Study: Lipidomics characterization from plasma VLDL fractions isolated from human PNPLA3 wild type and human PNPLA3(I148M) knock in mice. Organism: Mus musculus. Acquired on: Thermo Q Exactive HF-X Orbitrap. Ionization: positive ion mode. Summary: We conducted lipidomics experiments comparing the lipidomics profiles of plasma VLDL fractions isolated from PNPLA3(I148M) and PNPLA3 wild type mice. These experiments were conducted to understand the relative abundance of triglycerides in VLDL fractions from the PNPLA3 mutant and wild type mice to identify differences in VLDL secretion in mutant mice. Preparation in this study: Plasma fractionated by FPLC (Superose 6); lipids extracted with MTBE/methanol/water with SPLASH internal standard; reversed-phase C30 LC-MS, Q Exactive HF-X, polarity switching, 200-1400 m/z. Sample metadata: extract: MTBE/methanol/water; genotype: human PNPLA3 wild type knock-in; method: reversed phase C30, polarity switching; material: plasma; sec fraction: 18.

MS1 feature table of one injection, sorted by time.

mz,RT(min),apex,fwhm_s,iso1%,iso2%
679.635,17.19,1.6e5,19,-,-
263.187,17.19,1.2e5,50,-,-
264.181,17.19,1.1e5,24,-,-
286.238,17.19,1.1e5,19,-,-
274.201,17.20,1.3e5,46,-,-
496.385,17.20,1.2e5,21,-,-
279.158,17.22,1.2e5,41,-,-
228.117,17.22,1.1e5,8,-,-
302.234,17.22,1.1e5,6,-,-
257.136,17.23,2.0e5,412,-,-
242.161,17.23,1.4e5,7,-,-
266.223,17.23,1.1e5,14,-,-
466.376,17.23,1.0e5,6,-,-
224.159,17.24,1.2e5,6,-,-
747.524,17.24,1.2e5,9,-,-
278.160,17.26,1.2e5,17,-,-
222.135,17.26,1.1e5,9,-,-
228.146,17.26,1.0e5,11,-,-
510.402,17.27,1.2e5,6,-,-
790.590,17.27,1.2e5,24,-,-
689.643,17.27,1.1e5,6,-,-
541.451,17.27,1.1e5,14,-,-
589.604,17.27,1.0e5,5,-,-
748.521,17.27,1.0e5,8,-,-
243.019,17.29,1.2e5,14,-,-
409.198,17.29,1.2e5,7,-,-
761.672,17.29,1.2e5,5,-,-
321.204,17.29,1.2e5,21,-,-
413.324,17.29,1.1e5,4,-,-
321.264,17.29,1.1e5,11,-,-
341.157,17.30,1.3e5,23,-,-
265.132,17.30,1.2e5,10,-,-
601.472,17.30,1.1e5,11,-,-
1000.902,17.30,1.1e5,9,-,-
353.230,17.30,1.1e5,15,-,-
248.150,17.30,1.1e5,8,-,-
204.124,17.30,1.1e5,17,-,-
281.234,17.32,1.3e5,14,-,-
340.332,17.32,1.3e5,52,-,-
349.235,17.32,1.1e5,14,-,-
229.191,17.32,1.0e5,8,-,-
668.618,17.33,1.2e5,13,-,-
1071.940,17.33,1.1e5,17,-,-
215.139,17.35,1.1e5,11,-,-
456.420,17.36,2.0e5,8,-,-
203.150,17.36,1.2e5,11,-,-
339.214,17.38,1.4e5,27,-,-
293.209,17.38,1.4e5,20,-,-
315.123,17.38,1.2e5,35,-,-
248.187,17.38,1.2e5,11,-,-
740.579,17.38,1.2e5,6,-,-
266.147,17.38,1.1e5,30,-,-
261.242,17.38,1.1e5,12,-,-
364.306,17.38,1.1e5,20,-,-
293.197,17.38,1.1e5,7,-,-
245.161,17.38,1.0e5,6,-,-
210.179,17.39,2.0e5,386,-,-
201.123,17.39,1.3e5,15,-,-
265.177,17.39,1.2e5,6,-,-
272.970,17.39,1.1e5,41,-,-
222.171,17.39,1.0e5,6,-,-
716.553,17.41,1.1e5,15,-,-
256.087,17.42,1.2e5,9,-,-
341.112,17.42,1.0e5,8,-,-
522.508,17.44,1.6e5,58,-,-
281.234,17.44,1.2e5,11,-,-
242.035,17.45,1.3e5,15,-,-
392.288,17.45,1.2e5,25,-,-
224.916,17.45,1.1e5,18,-,-
593.598,17.46,3.0e5,6,-,-
230.175,17.46,1.4e5,7,-,-
615.581,17.48,2.3e5,7,-,-
313.996,17.48,2.0e5,18,-,-
295.224,17.48,1.3e5,67,-,-
770.690,17.48,1.3e5,33,-,-
216.146,17.48,1.2e5,16,-,-
266.223,17.48,1.0e5,13,-,-
299.219,17.48,1.0e5,11,-,-
219.086,17.49,1.4e5,75,-,-
414.270,17.49,1.3e5,24,-,-
726.611,17.49,1.2e5,25,-,-
381.149,17.51,1.5e5,45,-,-
335.219,17.51,1.2e5,51,-,-
667.663,17.51,1.0e5,9,-,-
259.152,17.51,1.0e5,11,-,-
767.660,17.52,2.8e5,11,-,-
792.672,17.52,1.7e5,13,-,-
220.935,17.52,1.4e5,59,-,-
226.012,17.52,1.3e5,16,-,-
337.161,17.54,1.0e5,17,-,-
557.446,17.55,1.4e5,14,-,-
552.478,17.55,1.3e5,12,-,-
740.641,17.55,1.3e5,7,-,-
263.149,17.55,1.2e5,6,-,-
413.324,17.55,1.1e5,11,-,-
235.192,17.55,1.0e5,8,-,-
295.213,17.57,1.6e5,36,-,-
275.117,17.57,1.5e5,10,-,-
373.183,17.57,1.2e5,21,-,-
222.135,17.57,1.2e5,29,-,-
281.160,17.57,1.2e5,33,-,-
256.087,17.57,1.1e5,9,-,-
771.612,17.58,4.2e5,11,51,-
577.568,17.58,2.9e5,151,-,-
751.633,17.58,1.2e5,40,-,-
211.144,17.58,1.2e5,34,-,-
506.513,17.58,1.2e5,5,-,-
381.340,17.58,1.2e5,8,-,-
496.385,17.58,1.2e5,36,-,-
406.293,17.58,1.1e5,6,-,-
1051.316,17.60,2.1e5,4,-,-
228.146,17.60,1.2e5,35,-,-
1034.307,17.61,2.1e5,4,98,-
1033.305,17.61,1.9e5,5,-,-
1007.291,17.61,1.8e5,5,100,-
421.352,17.61,1.6e5,233,-,-
366.139,17.61,1.4e5,7,-,-
272.186,17.61,1.2e5,39,-,-
671.642,17.63,1.4e5,11,-,-
565.450,17.64,1.3e5,5,-,-
429.319,17.64,1.3e5,37,-,-
589.604,17.64,1.1e5,23,-,-
1000.903,17.64,1.1e5,6,-,-
335.255,17.64,1.0e5,6,-,-
919.881,17.66,1.9e5,5,-,-
956.877,17.66,1.9e5,4,-,-
208.039,17.66,1.4e5,13,-,-
409.198,17.66,1.3e5,17,-,-
321.204,17.66,1.2e5,8,-,-
210.099,17.66,1.1e5,9,-,-
265.177,17.66,1.1e5,13,-,-
286.238,17.68,1.4e5,17,-,-
790.589,17.68,1.2e5,17,-,-
261.242,17.68,1.2e5,28,-,-
267.193,17.70,1.3e5,25,-,-
414.270,17.73,1.4e5,12,-,-
216.146,17.73,1.2e5,39,-,-
723.516,17.73,1.0e5,12,-,-
987.846,17.74,1.7e5,9,-,-
503.494,17.74,1.7e5,108,-,-
337.138,17.74,1.5e5,16,-,-
302.234,17.74,1.4e5,27,-,-
263.149,17.74,1.3e5,16,-,-
409.372,17.74,1.2e5,13,-,-
261.196,17.74,1.2e5,11,-,-
251.223,17.74,1.1e5,20,-,-
606.602,17.74,1.0e5,6,-,-
267.144,17.74,1.0e5,7,-,-
238.166,17.74,1.0e5,11,-,-
578.571,17.76,1.3e5,20,-,-
264.181,17.76,1.2e5,14,-,-
335.219,17.76,1.2e5,6,-,-
369.350,17.76,1.1e5,14,-,-
201.123,17.76,1.1e5,11,-,-
676.603,17.77,3.4e5,7,42,-
360.324,17.77,1.3e5,14,-,-
315.123,17.77,1.3e5,15,-,-
339.214,17.77,1.2e5,10,-,-
592.568,17.77,1.2e5,14,-,-
364.305,17.77,1.1e5,11,-,-
744.673,17.79,1.5e5,78,-,-
726.611,17.79,1.3e5,18,-,-
281.234,17.79,1.1e5,10,-,-
241.070,17.80,1.4e5,150,-,-
732.548,17.80,1.4e5,42,-,-
761.672,17.80,1.3e5,6,-,-
216.160,17.80,1.1e5,26,-,-
257.114,17.80,1.0e5,6,-,-
801.685,17.82,2.3e5,10,49,-
321.264,17.82,1.3e5,11,-,-
258.156,17.82,1.2e5,40,-,-
716.552,17.82,1.1e5,6,-,-
263.187,17.82,1.1e5,17,-,-
536.523,17.82,1.1e5,15,-,-
320.256,17.82,1.0e5,5,-,-
212.176,17.83,1.2e5,48,-,-
215.175,17.83,1.2e5,15,-,-
278.160,17.83,1.1e5,5,-,-
249.146,17.83,1.0e5,9,-,-
272.970,17.85,1.0e5,5,-,-
679.636,17.86,1.5e5,20,-,-
564.536,17.89,1.5e5,108,-,-
233.154,17.89,1.1e5,6,-,-
327.202,17.89,1.1e5,6,-,-
240.153,17.90,1.3e5,33,-,-
353.230,17.90,1.2e5,6,-,-
343.246,17.90,1.0e5,4,-,-
226.012,17.90,1.0e5,10,-,-
289.117,17.92,1.3e5,12,-,-
748.522,17.92,1.3e5,22,-,-
224.915,17.92,1.3e5,14,-,-
274.201,17.92,1.3e5,29,-,-
1055.946,17.93,4.1e5,6,69,34
1026.932,17.93,2.0e5,4,-,-
265.132,17.93,1.3e5,6,-,-
408.332,17.95,1.7e5,120,-,-
229.105,17.95,1.4e5,55,-,-
757.693,17.95,1.3e5,15,-,-
341.112,17.95,1.1e5,13,-,-
1071.939,17.95,1.1e5,8,-,-
1011.918,17.96,1.6e5,5,-,-
333.240,17.96,1.2e5,36,-,-
296.171,17.96,1.1e5,9,-,-
648.630,17.98,2.1e5,4,-,-
563.534,18.01,3.5e5,147,-,-
248.124,18.01,1.7e5,418,-,-
216.159,18.01,1.4e5,38,-,-
251.125,18.01,1.2e5,14,-,-
356.285,18.02,2.2e5,146,-,-
716.553,18.02,1.4e5,13,-,-
228.117,18.02,1.2e5,11,-,-
320.256,18.02,1.2e5,6,-,-
215.175,18.04,1.5e5,103,-,-
211.093,18.04,1.1e5,4,-,-
513.420,18.05,1.6e5,52,-,-
281.160,18.05,1.3e5,6,-,-
366.139,18.05,1.2e5,22,-,-
541.451,18.05,1.2e5,11,-,-
267.157,18.07,1.6e5,132,-,-
222.135,18.07,1.5e5,51,-,-
297.167,18.07,1.4e5,299,-,-
759.674,18.07,1.3e5,13,-,-
476.307,18.07,1.3e5,13,-,-
430.364,18.07,1.1e5,8,-,-
339.214,18.08,1.5e5,34,-,-
211.169,18.08,1.2e5,11,-,-
270.156,18.08,1.2e5,11,-,-
689.643,18.10,1.4e5,50,-,-
254.161,18.11,1.6e5,303,-,-
229.191,18.11,1.0e5,9,-,-
1125.336,18.12,2.1e5,4,85,-
264.181,18.12,1.3e5,11,-,-
381.340,18.12,1.2e5,9,-,-
409.372,18.12,1.1e5,6,-,-
714.689,18.14,2.6e5,6,-,-
542.427,18.14,1.6e5,135,-,-
277.202,18.14,1.3e5,34,-,-
407.335,18.14,1.1e5,15,-,-
719.646,18.15,3.9e5,11,44,-
534.544,18.15,1.9e5,144,-,-
337.138,18.17,1.4e5,15,-,-
266.223,18.17,1.2e5,5,-,-
228.117,18.17,1.2e5,6,-,-
249.146,18.17,1.0e5,9,-,-
231.120,18.18,2.2e5,305,-,-
291.254,18.18,1.6e5,30,-,-
289.116,18.18,1.3e5,11,-,-
533.541,18.20,4.0e5,161,-,-
496.385,18.20,1.5e5,56,-,-
337.161,18.20,1.5e5,8,-,-
335.219,18.20,1.3e5,14,-,-
311.145,18.20,1.3e5,43,-,-
503.494,18.20,1.3e5,5,-,-
263.187,18.20,1.2e5,35,-,-
217.120,18.20,1.1e5,9,-,-
321.264,18.21,1.4e5,14,-,-
726.612,18.21,1.4e5,24,-,-
420.332,18.23,1.7e5,121,-,-
293.209,18.23,1.5e5,30,-,-
421.352,18.23,1.4e5,22,-,-
365.193,18.23,1.3e5,31,-,-
278.160,18.23,1.3e5,19,-,-
251.223,18.23,1.2e5,12,-,-
270.156,18.23,1.2e5,16,-,-
751.632,18.23,1.0e5,5,-,-
703.540,18.24,1.2e5,6,-,-
301.126,18.24,1.1e5,9,-,-
801.495,18.26,1.3e5,12,-,-
349.235,18.26,1.1e5,4,-,-
241.070,18.27,1.3e5,13,-,-
343.246,18.27,1.2e5,10,-,-
531.525,18.27,1.2e5,11,-,-
251.125,18.27,1.1e5,8,-,-
252.181,18.29,1.7e5,395,-,-
293.172,18.29,1.6e5,312,-,-
341.230,18.29,1.3e5,10,-,-
230.175,18.29,1.2e5,31,-,-
339.250,18.29,1.1e5,7,-,-
307.249,18.30,1.8e5,96,-,-
266.147,18.30,1.5e5,11,-,-
378.321,18.30,1.4e5,15,-,-
392.288,18.30,1.4e5,5,-,-
790.590,18.30,1.3e5,11,-,-
241.155,18.30,1.2e5,12,-,-
740.578,18.31,1.8e5,38,-,-
226.130,18.31,1.8e5,122,-,-
272.186,18.31,1.1e5,7,-,-
293.197,18.31,1.1e5,7,-,-
210.099,18.31,1.1e5,12,-,-
360.324,18.33,1.4e5,7,-,-
390.298,18.33,1.3e5,5,-,-
815.700,18.34,4.8e5,12,49,-
605.600,18.34,2.5e5,145,-,-
748.522,18.34,1.5e5,17,-,-
429.319,18.34,1.5e5,37,-,-
341.157,18.34,1.3e5,85,-,-
562.576,18.34,1.2e5,10,-,-
261.196,18.34,1.2e5,18,-,-
369.350,18.34,1.1e5,17,-,-
476.307,18.34,1.0e5,7,-,-
265.132,18.36,1.7e5,18,-,-
751.633,18.36,1.2e5,7,-,-
245.172,18.36,1.2e5,9,-,-
228.146,18.36,1.2e5,9,-,-
305.157,18.38,1.0e5,12,-,-
282.192,18.39,1.2e5,8,-,-
661.661,18.39,1.1e5,11,-,-
309.203,18.41,1.8e5,250,-,-
279.158,18.41,1.2e5,23,-,-
204.160,18.42,1.7e5,337,-,-
245.136,18.42,1.6e5,81,-,-
240.190,18.42,1.6e5,53,-,-
224.915,18.42,1.4e5,14,-,-
381.340,18.42,1.3e5,14,-,-
245.161,18.42,1.2e5,7,-,-
364.306,18.42,1.2e5,9,-,-
210.170,18.42,1.1e5,5,-,-
264.181,18.42,1.1e5,6,-,-
321.240,18.42,1.0e5,10,-,-
1026.931,18.45,3.2e5,7,66,-
293.209,18.45,1.2e5,11,-,-
1011.919,18.46,2.1e5,8,97,-
1052.947,18.46,1.9e5,5,-,-
354.285,18.46,1.4e5,13,-,-
1025.935,18.46,1.4e5,5,-,-
420.332,18.46,1.3e5,9,-,-
229.191,18.46,1.2e5,11,-,-
542.427,18.48,1.4e5,6,-,-
212.176,18.48,1.3e5,20,-,-
343.154,18.48,1.3e5,48,-,-
430.364,18.48,1.1e5,55,-,-
252.145,18.49,1.8e5,424,-,-
233.154,18.49,1.1e5,18,-,-
453.398,18.51,1.6e5,353,-,-
740.701,18.51,1.3e5,11,-,-
251.223,18.51,1.2e5,16,-,-
267.193,18.52,1.1e5,7,-,-
337.198,18.52,1.1e5,5,-,-
759.674,18.55,1.4e5,17,-,-
536.523,18.55,1.4e5,7,-,-
225.160,18.55,1.4e5,13,-,-
335.978,18.55,1.2e5,5,-,-
606.602,18.57,1.2e5,56,-,-
592.567,18.57,1.2e5,17,-,-
216.146,18.57,1.1e5,10,-,-
219.124,18.58,1.1e5,13,-,-
279.158,18.60,1.4e5,16,-,-
392.288,18.60,1.2e5,14,-,-
432.238,18.60,1.0e5,10,-,-
497.425,18.61,1.4e5,34,-,-
364.305,18.61,1.3e5,22,-,-
735.638,18.61,1.3e5,4,-,-
293.197,18.61,1.2e5,11,-,-
564.536,18.61,1.2e5,8,-,-
281.234,18.61,1.1e5,24,-,-
243.019,18.63,1.4e5,18,-,-
210.170,18.63,1.2e5,5,-,-
251.125,18.63,1.1e5,16,-,-
557.446,18.63,1.1e5,12,-,-
302.234,18.64,1.3e5,38,-,-
210.085,18.64,1.2e5,6,-,-
419.315,18.64,1.1e5,7,-,-
1017.894,18.66,1.6e5,5,-,-
286.238,18.66,1.4e5,31,-,-
315.123,18.66,1.3e5,12,-,-
407.335,18.66,1.2e5,11,-,-
243.156,18.67,2.4e5,360,-,-
212.176,18.67,1.5e5,7,-,-
343.246,18.67,1.4e5,44,-,-
337.161,18.67,1.3e5,10,-,-
299.110,18.70,5.2e5,422,-,-
266.197,18.70,1.8e5,275,-,-
240.171,18.70,1.6e5,93,-,-
274.202,18.70,1.1e5,13,-,-
443.334,18.71,3.2e5,318,-,-
214.180,18.71,1.6e5,161,-,-
746.662,18.71,1.4e5,5,-,-
339.214,18.71,1.3e5,15,-,-
281.160,18.71,1.2e5,36,-,-
814.715,18.71,1.2e5,11,-,-
668.618,18.71,1.1e5,9,-,-
341.230,18.71,1.0e5,11,-,-
283.070,18.71,1.0e5,10,-,-
240.108,18.71,1.0e5,7,-,-
295.224,18.73,1.6e5,72,-,-
229.105,18.73,1.4e5,24,-,-
562.576,18.73,1.3e5,24,-,-
510.404,18.73,1.2e5,11,-,-
275.147,18.73,1.2e5,21,-,-
251.223,18.73,1.2e5,4,-,-
499.404,18.73,1.1e5,6,-,-
692.615,18.74,1.4e5,9,-,-
211.144,18.74,1.4e5,7,-,-
647.628,18.74,1.4e5,25,-,-
531.525,18.74,1.2e5,24,-,-
321.264,18.74,1.2e5,23,-,-
272.186,18.74,1.2e5,30,-,-
311.208,18.74,1.1e5,8,-,-
349.235,18.76,1.1e5,9,-,-
228.146,18.76,1.0e5,4,-,-
